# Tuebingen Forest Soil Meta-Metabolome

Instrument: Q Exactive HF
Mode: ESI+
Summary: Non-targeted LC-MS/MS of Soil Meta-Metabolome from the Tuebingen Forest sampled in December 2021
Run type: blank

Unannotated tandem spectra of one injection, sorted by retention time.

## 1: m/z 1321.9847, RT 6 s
95.8762 49
204.2352 56
221.7995 112
221.8208 73
225.1608 49
246.9203 72
247.9319 341
250.9130 105
321.9304 81
378.9494 53
458.8329 52
538.2345 59
778.9069 60
783.1430 58
1189.9210 105
1321.9818 999

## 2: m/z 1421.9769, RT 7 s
111.0510 53
157.9916 66
224.2088 70
245.9356 91
247.9323 304
250.9115 146
303.3146 79
303.3463 74
321.9254 70
361.1349 52
413.7924 55
977.9531 66
1421.9753 999

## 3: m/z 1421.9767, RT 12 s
100.8580 64
133.0702 48
180.1792 53
187.9427 72
207.9380 63
224.2128 74
246.9209 61
247.9323 390
250.9109 128
297.8013 68
735.1464 57
868.7701 66
1189.9437 87
1421.9795 999

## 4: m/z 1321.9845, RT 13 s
232.2667 52
245.9372 118
247.9319 280
250.9128 68
303.3266 250
321.9261 70
611.9044 53
720.5610 80
803.4774 60
1321.9812 999

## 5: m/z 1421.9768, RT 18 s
157.9928 64
245.9383 92
247.9323 325
250.9103 110
330.9303 54
439.9308 58
682.2296 66
784.9077 51
876.9095 51
1189.9762 73
1289.9679 61
1421.9756 999

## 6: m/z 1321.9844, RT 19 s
96.0267 41
107.8804 56
146.8832 66
185.0854 44
218.2587 212
245.9379 78
247.9326 327
250.9141 55
303.3110 54
303.3454 56
321.9289 48
333.0203 52
789.9111 59
862.0188 52
977.9493 84
1321.9844 999

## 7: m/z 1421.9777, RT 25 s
129.9674 53
223.9096 60
223.9307 92
245.9371 94
247.9322 405
250.9121 90
610.9247 65
1421.9760 999

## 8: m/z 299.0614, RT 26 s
50.9469 175
57.0705 413
68.0178 166
71.0864 208
73.0473 310
95.0856 237
155.0499 172
268.9975 233
285.0298 999
286.0319 179
289.6802 175
299.0610 795

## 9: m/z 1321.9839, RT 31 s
105.0786 49
225.0376 120
247.9315 384
250.9120 83
261.0607 58
329.9235 66
1189.9661 77
1321.9854 999

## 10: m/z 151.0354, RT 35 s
68.9827 218
70.9424 652
70.9584 176
71.9408 532
82.0143 301
86.9931 265
88.9528 232
100.0247 533
105.0035 216
107.9601 385
109.9589 239
110.0089 169
111.9685 846
112.9668 455
118.0350 198
128.0193 999
129.0204 164
129.9789 445
130.0165 154
130.9775 142
146.0297 246
148.9739 164

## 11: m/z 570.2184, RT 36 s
253.1948 95
254.1982 23
282.0099 25
354.0456 21
408.0921 32
496.1605 31
498.1784 51
500.1550 52
501.1575 24
514.1705 120
515.1734 43
516.1859 999
517.1891 362
518.1878 118
519.1867 23
534.1969 311
535.1995 124
536.1971 76
552.2075 148
553.2107 59
554.2079 53
570.2186 88

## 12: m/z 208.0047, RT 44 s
70.0658 52
81.0702 32
86.0969 33
117.9598 58
123.9738 46
142.0612 154
142.9813 46
143.9624 172
145.9662 34
146.9740 98
158.9766 113
161.9727 999
163.9768 67
164.9843 39
166.9795 39
167.9637 37
169.9900 78
175.9520 67
184.9888 885
185.9911 54
198.9679 33
208.0045 33

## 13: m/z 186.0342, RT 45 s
72.9377 69
82.0656 47
84.0813 29
90.9481 44
113.9638 103
116.9634 91
118.9677 37
119.9754 47
121.0077 180
131.9742 71
132.9580 30
134.9738 47
139.0181 129
145.0075 41
146.9738 33
160.0970 33
163.0181 999
164.0315 101
164.9844 375
181.0286 928
182.0319 50
186.0342 44

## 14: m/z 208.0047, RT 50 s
69.0706 36
70.0657 42
81.0705 30
93.0703 30
107.0858 33
121.1011 34
135.0232 51
142.0610 124
142.9809 33
143.9621 185
143.9765 32
145.9667 35
146.9738 45
158.9767 83
161.9726 999
163.9766 57
166.9787 58
169.9904 38
175.9515 67
184.9886 950
185.9907 66
198.9685 35

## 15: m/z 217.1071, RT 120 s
55.0549 151
69.0703 62
72.0448 50
83.0496 271
87.0444 82
89.0601 127
95.0856 61
101.0600 215
111.0443 766
112.0478 55
127.0752 107
129.0547 140
135.0811 50
149.0123 93
155.0701 999
156.0738 99
159.1162 49
173.0808 662
174.0844 74
194.9431 512
203.1432 106
217.1055 549

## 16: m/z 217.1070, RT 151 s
55.0548 202
69.0702 93
83.0497 281
88.0759 106
89.0597 128
95.0857 94
101.0597 203
107.0856 98
111.0444 835
127.0756 127
129.0546 179
131.0018 140
149.0118 123
155.0701 999
173.0811 680
173.0965 95
177.0071 107
194.9429 579
196.9328 112
203.1423 164
205.1598 92
217.1056 637

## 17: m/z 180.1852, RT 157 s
56.9429 128
57.0706 98
58.0658 76
71.0861 34
72.9377 345
74.9533 29
90.9482 133
97.9692 145
102.0917 235
111.9685 62
113.9639 999
116.9656 43
118.9431 32
130.9666 41
131.9743 341
139.9816 37
141.9586 192
148.9770 47
154.9905 32
155.9746 61
159.9691 267
177.9566 30

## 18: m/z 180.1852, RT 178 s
56.9429 129
57.0706 162
58.0658 108
71.0862 66
72.9377 331
88.9325 35
90.9481 139
97.9692 159
102.0917 427
111.9687 59
113.9639 999
116.9658 40
118.9429 33
123.0805 34
130.9665 37
131.9743 342
139.9824 37
141.9588 183
148.9769 43
155.9747 71
159.9691 255
177.9568 31

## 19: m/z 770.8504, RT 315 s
74.0971 87
90.9771 672
158.9641 602
217.1204 375
226.9513 999
303.3264 71
340.2571 49
362.9254 131
678.1375 53
693.4689 52
702.3645 44

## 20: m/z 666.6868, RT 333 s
57.0706 110
74.0970 593
191.1779 25
283.2640 36
303.3262 40
309.3264 268
310.3094 999
311.2944 284
312.2956 86
327.3363 255
328.3391 57
475.8777 20
593.5952 54
594.5970 28

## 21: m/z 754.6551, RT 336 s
57.0706 130
73.0476 93
74.0970 999
75.1002 48
91.0576 105
149.0448 24
167.0551 100
225.0420 43
239.0947 24
299.0612 158
344.9758 29
359.0252 72
415.0392 21

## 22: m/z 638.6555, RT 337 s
56.9890 45
57.0705 158
69.0257 48
74.0970 999
89.0606 54
129.9861 51
202.1902 43
281.2954 220
282.2785 861
283.2819 165
299.3053 214
303.3229 205
309.3274 300
310.3092 947
311.3160 253
327.3365 231
328.3427 51
391.3350 50
481.8293 50
565.5584 102
566.5621 70

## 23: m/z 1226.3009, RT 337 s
95.3963 31
103.6739 35
104.7880 35
107.5400 32
129.3353 40
136.2516 44
136.3627 71
136.4737 40
141.8955 33
169.1250 39
224.2958 65
1226.3011 999

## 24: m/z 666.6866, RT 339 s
57.0706 97
61.0765 45
74.0970 574
140.1163 36
218.2326 166
218.2588 59
303.3345 57
309.3260 271
310.3087 999
311.2945 186
312.2980 73
327.3362 184
328.3430 73
442.4150 47

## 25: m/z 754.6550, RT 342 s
57.0705 130
73.0475 71
74.0970 999
75.1001 49
91.0577 82
149.0441 21
167.0553 77
225.0415 43
239.0948 36
285.0090 29
299.0615 132
344.9749 30
359.0282 69

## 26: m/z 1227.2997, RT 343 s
86.0591 21
103.1217 24
177.1181 20
206.0559 20
303.3421 30
1194.4088 28
1227.3007 999

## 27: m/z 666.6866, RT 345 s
57.0705 74
61.0765 21
74.0970 390
83.0857 28
97.1011 24
128.0429 22
286.8688 23
303.3354 39
309.3254 256
310.3096 999
311.3121 176
312.2994 37
327.3367 219
328.3402 60
593.5959 32

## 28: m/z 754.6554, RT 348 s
57.0705 121
73.0473 72
74.0970 999
75.1003 32
91.0576 83
149.0442 29
167.0552 83
225.0426 42
239.0948 64
299.0617 138
303.3290 62
344.9749 36
359.0287 73
415.0374 24

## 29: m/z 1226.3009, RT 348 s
110.6917 25
118.3486 25
123.4441 30
136.2509 55
136.3635 56
136.4743 34
162.7065 24
217.6808 175
303.3330 36
415.5324 33
1226.2994 999

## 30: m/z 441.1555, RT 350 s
74.0970 102
92.0499 23
93.0579 81
94.0656 33
122.0239 72
197.0709 28
198.0561 22
198.0784 51
215.0815 611
216.0849 91
227.0815 999
228.0853 130

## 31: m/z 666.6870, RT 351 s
57.0705 77
71.0859 29
71.0945 22
74.0970 401
254.2812 29
303.3388 35
309.3270 258
310.3096 999
311.3127 161
327.3356 200
328.3404 50
338.3374 24
593.5936 55

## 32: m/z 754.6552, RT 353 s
57.0706 121
73.0474 81
74.0970 999
75.1001 30
91.0581 81
149.0448 29
167.0552 101
225.0430 35
239.0941 49
285.0108 22
299.0612 180
303.3388 60
344.9790 27
359.0276 86
415.0359 38
720.9778 21

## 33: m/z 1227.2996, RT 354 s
88.8286 20
119.4873 21
136.3628 46
136.4736 44
157.1367 22
171.6656 21
224.3095 43
1227.2985 999

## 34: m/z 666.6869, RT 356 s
57.0706 84
74.0970 533
97.0646 36
102.1034 41
217.0716 368
241.1930 41
303.3369 68
306.1851 37
309.3269 310
310.3093 999
311.2942 159
311.3094 147
327.3362 277
328.3399 79
593.5887 74

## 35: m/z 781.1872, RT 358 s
57.0706 140
74.0970 999
75.1006 58
91.0579 28
157.0693 29
303.3401 69
751.0983 28
781.1857 516

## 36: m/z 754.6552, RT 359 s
57.0706 105
73.0473 79
74.0970 999
75.1003 60
91.0578 87
149.0447 24
167.0551 70
225.0423 42
239.0937 56
299.0623 125
303.3346 30
344.9759 22
359.0269 43
415.0357 23

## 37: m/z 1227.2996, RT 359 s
303.3468 42
526.6453 20
720.9732 24
1227.3002 999

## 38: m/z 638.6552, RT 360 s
57.0706 122
61.0768 59
74.0970 769
135.1114 60
261.7236 58
281.2947 233
282.2782 999
283.2820 180
299.3048 200
303.3061 61
303.3405 62
309.3251 204
310.3091 866
311.3170 244
325.7580 61
327.3365 145
565.5659 93

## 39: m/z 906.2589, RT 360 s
73.0474 804
74.0971 261
91.0578 999
114.0731 97
149.0446 198
167.0554 629
221.0844 101
225.0433 549
239.0950 511
240.0963 140
281.0515 126
285.0116 276
286.0095 81
299.0621 619
300.0615 141
303.3145 171
344.9763 159
355.0705 362
356.0700 101
359.0285 678
360.0271 194
429.0855 139

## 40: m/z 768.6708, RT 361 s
57.0706 129
59.0496 20
74.0970 999
75.1001 43
82.8726 21
203.2207 21
217.2718 165
303.3164 35
338.3029 20
604.8625 20

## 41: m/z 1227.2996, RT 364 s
111.8842 17
219.9083 16
303.3333 83
1045.6749 18
1227.2990 999

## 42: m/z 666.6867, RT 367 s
57.0705 98
71.0858 47
74.0970 391
139.0470 39
146.9936 38
215.7927 42
216.9020 375
274.7613 42
301.1508 44
303.3421 59
309.3269 342
310.3084 999
311.3120 154
312.2975 45
327.3368 320
328.3392 95
458.5392 41
593.5919 61

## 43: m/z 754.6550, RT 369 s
57.0705 118
73.0474 61
74.0970 999
75.1001 39
91.0579 69
149.0441 24
167.0552 77
225.0431 32
239.0942 44
285.0076 20
299.0611 114
303.3357 29
344.9762 31
359.0264 56
415.0356 29

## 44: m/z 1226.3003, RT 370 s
87.1165 12
99.0652 12
124.1519 12
303.3152 17
413.6965 14
798.0850 13
930.5545 15
940.0549 16
1226.2999 999

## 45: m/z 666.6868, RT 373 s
57.0705 106
71.0858 39
74.0969 405
121.0250 32
130.8515 34
208.2664 43
303.3275 44
309.3252 229
310.3093 999
311.2942 166
311.3083 143
327.3357 184
328.3406 92
335.9727 36
593.5877 61
619.3820 32

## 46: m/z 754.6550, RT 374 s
57.0706 118
73.0474 75
74.0970 999
75.1003 43
91.0578 86
149.0450 23
167.0552 89
225.0429 42
239.0938 51
299.0615 140
344.9761 25
359.0296 67

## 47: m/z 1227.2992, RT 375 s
303.3174 32
307.3059 10
358.0706 9
360.9064 9
1125.3563 10
1227.2988 999

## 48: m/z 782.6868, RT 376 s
57.0706 135
74.0970 999
75.1000 24
217.2101 155
303.3378 42
389.0380 24

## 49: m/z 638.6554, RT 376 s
57.0706 82
71.0861 44
74.0971 677
92.9182 37
135.0037 38
281.2947 258
282.2787 907
283.2819 166
299.3056 236
303.3223 82
309.3267 232
310.3098 999
311.3157 176
327.3371 183
565.5638 64

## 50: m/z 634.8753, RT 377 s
57.0706 63
74.0971 305
90.9771 999
129.9877 97
158.9639 755
226.9513 762
281.2965 49
282.2794 215
283.2633 66
299.3052 67
303.3425 76
310.3098 187
311.2946 49
436.6998 49

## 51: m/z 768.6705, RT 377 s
57.0706 144
74.0970 999
75.1002 59
90.9770 120
158.9641 113
226.9512 197
362.9266 20

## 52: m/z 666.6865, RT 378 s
57.0705 89
59.0498 28
71.0860 40
74.0970 465
79.1015 22
83.0860 23
90.9769 32
97.9658 25
148.0791 27
217.0541 119
217.0809 84
241.9037 27
303.3317 39
309.3264 274
310.3096 999
311.2872 323
312.2970 95
327.3367 218
328.3391 60
357.4286 26
593.5947 43
594.5984 34

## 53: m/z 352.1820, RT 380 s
52.9520 61
73.0472 277
74.0969 357
80.9485 428
82.9455 135
90.9771 545
91.0579 323
158.9637 84
201.0460 84
223.7887 59
279.0931 999
280.0955 252
285.0097 265
303.3231 135
319.8512 75
324.2791 68

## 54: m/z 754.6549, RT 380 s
57.0706 126
73.0474 83
74.0970 999
75.1002 46
91.0577 91
149.0451 31
167.0553 74
217.8243 56
225.0428 51
239.0941 38
285.0103 27
299.0615 155
344.9768 29
359.0276 58

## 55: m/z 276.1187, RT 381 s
73.0290 57
173.0514 22
201.0462 679
219.0567 999
276.1185 37

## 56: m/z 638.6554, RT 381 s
50.0001 35
57.0706 105
74.0970 714
109.1018 45
281.2954 311
282.2786 935
283.2575 51
283.2823 187
296.7073 35
299.3052 209
300.3088 92
303.3281 69
309.3262 224
310.3091 999
311.3167 236
312.3033 32
313.2180 37
327.3365 199
328.3417 80
382.1512 34
565.5637 112

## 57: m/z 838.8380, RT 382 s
62.0505 24
74.0970 999
90.9772 338
129.9876 43
158.9639 332
226.9513 783
265.9649 29
294.9370 43
303.3114 50
362.9255 128
430.9129 33
462.4465 32

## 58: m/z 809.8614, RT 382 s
57.0705 166
59.0500 40
62.9823 64
74.0970 999
90.9769 223
129.9878 277
158.9638 177
197.9749 82
226.9517 257
265.9617 276
417.0113 25
580.6706 26
628.5316 27

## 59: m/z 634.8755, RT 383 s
57.0705 35
74.0970 148
90.9771 999
109.1018 21
129.9877 32
140.9680 21
158.9641 718
226.9514 928
226.9773 40
227.9555 38
281.2952 34
282.2804 97
299.3053 30
303.3110 40
303.3509 42
309.3275 44
310.3095 103
327.3340 23
442.0395 20

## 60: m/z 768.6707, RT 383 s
57.0705 118
74.0970 999
75.1004 43
90.9771 255
158.9640 236
226.9514 418
294.9402 22
362.9258 42

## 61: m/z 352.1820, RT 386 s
68.9492 60
69.9551 61
73.0291 78
73.0473 544
74.0969 374
80.9483 333
82.9455 150
90.9771 508
91.0577 648
158.9640 136
176.2155 60
201.0455 73
218.2733 271
268.9768 94
279.0926 999
280.0963 254
285.0087 552

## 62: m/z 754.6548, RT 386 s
57.0705 115
73.0474 92
74.0970 999
75.1002 45
91.0578 112
149.0444 29
167.0553 97
225.0429 45
239.0943 53
299.0612 149
303.3308 24
344.9763 37
355.0681 31
359.0271 63
415.0347 23

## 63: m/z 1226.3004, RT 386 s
90.9771 10
91.0575 17
129.9876 9
167.0558 13
226.9513 16
285.0099 20
286.0093 11
287.0075 13
299.0628 23
300.0619 14
301.0597 12
303.3277 28
306.8079 12
356.0692 10
357.0685 18
358.0685 9
359.0277 11
361.0243 13
1211.2776 9
1212.2697 10
1213.2970 10
1226.3000 999
